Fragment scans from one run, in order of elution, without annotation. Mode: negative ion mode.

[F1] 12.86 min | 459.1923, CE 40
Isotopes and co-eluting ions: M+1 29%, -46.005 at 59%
- 69.6424;0.45
- 91.9143;0.50
- 154.9480;1.00
- 186.7248;0.50
- 445.5924;0.56

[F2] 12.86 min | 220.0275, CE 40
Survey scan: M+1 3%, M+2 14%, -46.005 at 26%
- 66.9474;0.02
- 87.0068;0.02
- 88.0061;0.06
- 89.0027;0.09
- 104.0449;0.02
- 117.9288;0.03
- 118.9260;0.02
- 119.9245;0.02
- 143.9252;0.06
- 149.1371;0.02
- 176.0193;0.02
- 202.0164;0.02
- 202.8522;0.03
- 220.0272;1.00

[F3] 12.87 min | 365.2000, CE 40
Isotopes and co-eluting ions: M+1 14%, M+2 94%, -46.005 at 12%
- 64.2332;0.87
- 66.1696;0.70
- 112.5898;0.82
- 120.9779;1.00
- 123.6822;0.76
- 213.7424;0.74

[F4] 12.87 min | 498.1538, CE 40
- 188.0424;0.51
- 302.2808;0.94
- 355.0259;0.45
- 414.1310;0.83
- 438.1327;0.77
- 456.1443;1.00

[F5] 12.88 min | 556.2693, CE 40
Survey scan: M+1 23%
- 302.3014;1.00
- 368.2179;0.71
- 450.1517;0.77
- 556.2639;0.86

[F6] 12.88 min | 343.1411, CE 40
- 84.9593;0.13
- 99.9262;0.16
- 140.9312;0.17
- 141.9286;0.51
- 142.9251;1.00
- 177.9039;0.34
- 302.2851;0.19
- 343.1387;0.67

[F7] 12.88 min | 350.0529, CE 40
- 74.9162;0.70
- 94.0442;0.48
- 218.0314;0.82
- 306.9075;1.00

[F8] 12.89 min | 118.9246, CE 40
- 99.9259;0.02
- 101.9244;0.03
- 101.9309;0.01
- 118.9246;1.00

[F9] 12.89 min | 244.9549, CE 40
- 141.9292;0.02
- 142.9253;1.00
- 143.9255;0.08
- 244.9555;0.50

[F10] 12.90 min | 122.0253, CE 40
- 66.0354;0.19
- 94.0300;0.84
- 96.9834;0.14
- 122.0253;1.00

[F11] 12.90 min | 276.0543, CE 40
- 130.0176;0.90
- 131.0140;1.00
- 142.9256;0.13
- 144.0333;0.33
- 145.0300;0.38
- 232.0470;0.37
- 258.0459;0.14
- 266.7104;0.09
- 276.0556;0.40

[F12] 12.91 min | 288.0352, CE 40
- 50.9267;0.10
- 63.7350;0.11
- 90.2172;0.14
- 111.3614;0.11
- 142.9251;0.16
- 288.0363;1.00

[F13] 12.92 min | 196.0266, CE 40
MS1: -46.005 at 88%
- 66.9609;0.26
- 132.0134;0.83
- 133.0097;1.00
- 176.0208;0.56
- 181.1809;0.32

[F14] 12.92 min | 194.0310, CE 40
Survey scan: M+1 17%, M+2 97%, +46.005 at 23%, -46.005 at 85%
- 59.0141;1.00
- 87.0095;0.52
- 130.0171;0.64
- 134.1301;0.63

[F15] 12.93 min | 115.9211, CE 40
- 99.9261;0.39
- 99.9463;0.01
- 100.9262;0.01
- 115.9210;1.00

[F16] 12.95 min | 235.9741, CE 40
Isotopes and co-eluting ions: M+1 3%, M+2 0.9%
- 59.0140;1.00
- 60.0174;0.02
- 191.9845;0.08
- 208.9508;0.02
- 235.9738;0.05

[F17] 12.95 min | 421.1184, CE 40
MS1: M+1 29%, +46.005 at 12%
- 50.1450;0.24
- 57.4263;0.23
- 65.4498;0.22
- 82.2120;0.26
- 121.8186;0.25
- 185.6595;0.30
- 266.3600;0.28
- 374.0567;0.28
- 421.1172;1.00

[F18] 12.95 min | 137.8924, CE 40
- 60.0854;0.11
- 65.0430;0.11
- 73.9917;0.11
- 76.0723;0.11
- 137.8919;1.00

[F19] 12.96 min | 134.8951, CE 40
- 77.0658;0.01
- 99.9263;0.06
- 117.9197;0.01
- 120.9769;0.01
- 134.8950;1.00

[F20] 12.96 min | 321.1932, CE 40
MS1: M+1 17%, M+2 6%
- 74.9909;0.04
- 76.9703;0.44
- 94.9810;0.09
- 134.9941;0.03
- 136.9733;0.03
- 149.0095;0.03
- 150.9892;0.10
- 152.9685;0.04
- 287.1513;0.05
- 302.3013;0.02
- 303.1821;0.42
- 304.1855;0.03
- 305.1613;0.05
- 321.1927;1.00

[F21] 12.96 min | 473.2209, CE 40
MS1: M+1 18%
- 66.8955;1.00
- 115.5203;1.00
- 142.9258;0.96
- 143.8289;0.95
- 197.3992;0.99

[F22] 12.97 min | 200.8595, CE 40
- 59.0140;0.01
- 99.9056;0.01
- 99.9261;1.00
- 100.9261;0.04
- 200.8597;0.69

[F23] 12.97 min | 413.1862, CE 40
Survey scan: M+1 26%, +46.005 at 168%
- 95.0415;0.07
- 104.1364;0.07
- 154.9482;0.16
- 168.9634;1.00
- 172.9544;0.08
- 413.1869;0.14

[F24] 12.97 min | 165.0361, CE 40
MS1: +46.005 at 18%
- 73.0751;0.22
- 118.9247;0.27
- 120.9219;0.24
- 145.0296;1.00

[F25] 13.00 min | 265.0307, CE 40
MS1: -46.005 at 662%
- 131.0138;0.14
- 131.1729;0.04
- 133.0096;1.00
- 142.9257;0.10
- 221.0238;0.18
- 232.0938;0.06
- 232.1200;0.04
- 247.0211;0.07
- 265.0318;0.21

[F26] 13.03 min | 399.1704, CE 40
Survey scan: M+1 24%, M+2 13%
- 57.9940;0.01
- 154.9091;0.01
- 154.9479;1.00
- 172.9574;0.06
- 199.8521;0.01
- 302.3041;0.02
- 363.1490;0.01
- 365.1285;0.02
- 381.1595;0.04
- 383.1365;0.02
- 399.1706;0.08

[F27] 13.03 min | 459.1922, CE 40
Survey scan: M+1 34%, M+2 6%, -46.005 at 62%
- 142.1312;0.32
- 154.9472;1.00
- 200.8230;0.34
- 302.3054;0.46
- 399.1722;0.41

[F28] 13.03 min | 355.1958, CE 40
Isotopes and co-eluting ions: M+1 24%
- 59.0144;0.05
- 59.9942;0.04
- 183.0124;0.32
- 224.8640;0.04
- 355.1968;1.00

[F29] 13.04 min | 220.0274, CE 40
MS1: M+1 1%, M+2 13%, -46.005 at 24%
- 81.0529;0.01
- 87.0070;0.02
- 88.0060;0.05
- 89.0024;0.07
- 100.8872;0.01
- 103.9974;0.01
- 117.9283;0.03
- 118.9258;0.03
- 143.9249;0.04
- 202.8519;0.05
- 220.0272;1.00

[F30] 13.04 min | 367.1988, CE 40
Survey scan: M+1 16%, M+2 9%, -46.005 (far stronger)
- 70.8966;0.80
- 101.1418;0.93
- 108.3998;0.80
- 142.9260;0.92
- 158.6109;0.81
- 180.6692;0.94
- 302.2896;1.00

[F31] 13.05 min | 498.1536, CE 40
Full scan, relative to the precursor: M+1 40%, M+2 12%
- 215.0989;0.30
- 215.2671;0.25
- 438.1355;0.44
- 456.1423;1.00
- 473.9964;0.31

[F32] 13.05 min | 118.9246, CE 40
- 64.8997;0.01
- 99.9262;0.02
- 101.9243;0.03
- 102.9305;0.01
- 118.9246;1.00

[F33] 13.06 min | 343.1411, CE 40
- 99.9261;0.29
- 115.9205;0.19
- 141.9291;0.48
- 142.9254;1.00
- 176.8956;0.18
- 177.9038;0.29
- 343.1408;0.63

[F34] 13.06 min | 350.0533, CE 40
- 84.0443;0.50
- 218.0322;1.00
- 219.0275;0.90
- 219.2267;0.54
- 224.8858;0.50
- 247.8813;0.54
- 270.0343;0.55
- 332.0465;0.56

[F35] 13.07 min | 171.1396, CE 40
- 101.1372;0.06
- 171.1393;1.00

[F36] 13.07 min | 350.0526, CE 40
- 64.9685;0.66
- 80.9654;1.00
- 101.9224;0.65
- 215.1557;0.63
- 218.0312;0.97
- 288.3178;0.73

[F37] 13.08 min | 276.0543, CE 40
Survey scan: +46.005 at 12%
- 91.9124;0.11
- 130.0176;0.91
- 131.0142;1.00
- 142.9253;0.19
- 143.9250;0.13
- 144.0331;0.47
- 145.0294;0.38
- 232.0467;0.28
- 233.0450;0.17
- 258.0435;0.15
- 276.0541;0.59

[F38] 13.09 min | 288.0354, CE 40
- 56.0534;0.12
- 85.9729;0.10
- 142.9252;0.20
- 288.0359;1.00

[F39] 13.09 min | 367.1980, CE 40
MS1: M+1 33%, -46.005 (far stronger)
- 59.0300;0.53
- 141.9652;0.64
- 142.9255;0.73
- 148.9331;0.58
- 302.2984;1.00

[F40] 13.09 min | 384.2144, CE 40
- 59.0140;1.00
- 83.9351;0.12
- 129.9060;0.11
- 235.9754;0.19
- 302.2976;0.45
- 376.6760;0.14

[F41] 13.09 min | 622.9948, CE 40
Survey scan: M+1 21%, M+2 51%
- 50.0473;0.67
- 80.9175;1.00
- 89.0709;0.80
- 375.7108;0.87

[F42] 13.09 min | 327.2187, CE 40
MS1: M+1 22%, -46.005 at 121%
- 53.1425;0.43
- 93.2988;0.43
- 104.5826;0.43
- 117.4565;0.44
- 129.8313;0.39
- 302.2912;1.00

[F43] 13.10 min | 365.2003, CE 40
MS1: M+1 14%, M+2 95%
- 53.0499;0.36
- 120.9775;1.00
- 142.9252;0.44
- 302.7553;0.41
- 313.9077;0.39

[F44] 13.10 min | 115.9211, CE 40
- 99.9059;0.01
- 99.9261;0.40
- 100.9262;0.01
- 115.9210;1.00

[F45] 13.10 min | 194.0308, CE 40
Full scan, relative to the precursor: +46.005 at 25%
- 59.0140;1.00
- 68.0494;0.40
- 157.1904;0.43
- 176.2263;0.50

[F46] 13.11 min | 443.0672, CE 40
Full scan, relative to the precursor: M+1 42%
- 66.4748;0.78
- 68.8162;0.85
- 75.7933;0.75
- 177.9047;0.94
- 196.8450;0.86
- 222.4924;1.00

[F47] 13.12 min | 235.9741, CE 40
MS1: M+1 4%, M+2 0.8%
- 59.0140;1.00
- 60.0174;0.02
- 191.9845;0.08
- 208.9509;0.03
- 235.9742;0.05

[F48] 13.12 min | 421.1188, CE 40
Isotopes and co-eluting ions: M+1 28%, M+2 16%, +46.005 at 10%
- 62.8912;0.17
- 65.9424;0.18
- 164.8671;0.19
- 234.7794;0.20
- 237.8686;0.21
- 251.9240;0.21
- 421.1166;1.00

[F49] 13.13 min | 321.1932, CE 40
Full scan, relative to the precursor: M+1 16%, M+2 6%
- 74.9910;0.03
- 76.9703;0.46
- 93.0014;0.02
- 94.9809;0.09
- 134.9942;0.05
- 136.9738;0.03
- 149.0101;0.01
- 150.9893;0.08
- 152.9690;0.04
- 287.1511;0.08
- 303.1822;0.43
- 304.1835;0.02
- 305.1612;0.07
- 321.1927;1.00

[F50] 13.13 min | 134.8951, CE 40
- 90.0190;0.01
- 99.9261;0.06
- 134.8950;1.00

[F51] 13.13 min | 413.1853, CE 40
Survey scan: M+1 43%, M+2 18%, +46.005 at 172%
- 59.0139;0.12
- 87.9038;0.05
- 154.9478;0.22
- 168.9634;1.00
- 285.3437;0.05
- 413.1852;0.14

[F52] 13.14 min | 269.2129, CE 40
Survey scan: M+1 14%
- 139.0895;0.05
- 269.2134;1.00

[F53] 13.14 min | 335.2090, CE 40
- 60.9752;0.06
- 80.9652;0.06
- 84.0219;0.06
- 90.9855;0.08
- 94.9806;0.08
- 100.9423;0.05
- 108.9964;0.25
- 134.9944;0.06
- 136.9732;0.05
- 287.1509;0.10
- 302.2949;0.08
- 303.1826;0.67
- 321.1920;0.08
- 335.2095;1.00

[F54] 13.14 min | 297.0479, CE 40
- 72.0439;0.08
- 116.9289;0.13
- 149.0103;0.78
- 264.9856;0.28
- 281.0175;0.13
- 297.0475;1.00

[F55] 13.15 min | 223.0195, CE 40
- 65.0801;0.90
- 94.0121;1.00
- 199.8514;0.82
- 202.9755;0.97

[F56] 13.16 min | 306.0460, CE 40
- 63.0586;0.07
- 69.9156;0.07
- 130.0178;0.19
- 131.0143;0.29
- 174.0248;0.82
- 175.0208;0.67
- 219.0291;0.07
- 241.1103;0.07
- 244.0268;0.13
- 288.0354;1.00
- 302.2830;0.12
- 306.0464;0.27

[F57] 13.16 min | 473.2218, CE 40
- 101.1387;0.87
- 152.0411;0.60
- 209.0796;0.67
- 302.2766;0.90
- 302.3094;1.00

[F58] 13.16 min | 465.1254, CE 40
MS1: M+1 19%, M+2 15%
- 116.9284;0.86
- 154.1134;0.49
- 274.9544;0.46
- 421.1140;0.60
- 465.1254;1.00

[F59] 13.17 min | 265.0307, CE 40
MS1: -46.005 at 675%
- 64.9887;0.05
- 70.9781;0.04
- 131.0142;0.26
- 132.0141;0.05
- 133.0096;1.00
- 134.0097;0.04
- 142.9251;0.05
- 221.0240;0.20
- 247.0208;0.09
- 265.0326;0.27

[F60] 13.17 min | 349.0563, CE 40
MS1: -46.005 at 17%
- 142.9261;0.55
- 217.0353;0.74
- 218.0309;1.00
- 328.0738;0.50
- 333.1723;0.64

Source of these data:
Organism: Mus musculus
MS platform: Thermo Q Exactive HF hybrid Orbitrap
Sample: genotype: wild type; strain: C57 (wild-type control for Shank3b); material: anterior cingulate cortex; sample source: Anterior Cingulate Cortex; chromatography: Reversed phase; Thermo Hypersil GOLD aQ (100 x 2.1mm,1.9um)
Data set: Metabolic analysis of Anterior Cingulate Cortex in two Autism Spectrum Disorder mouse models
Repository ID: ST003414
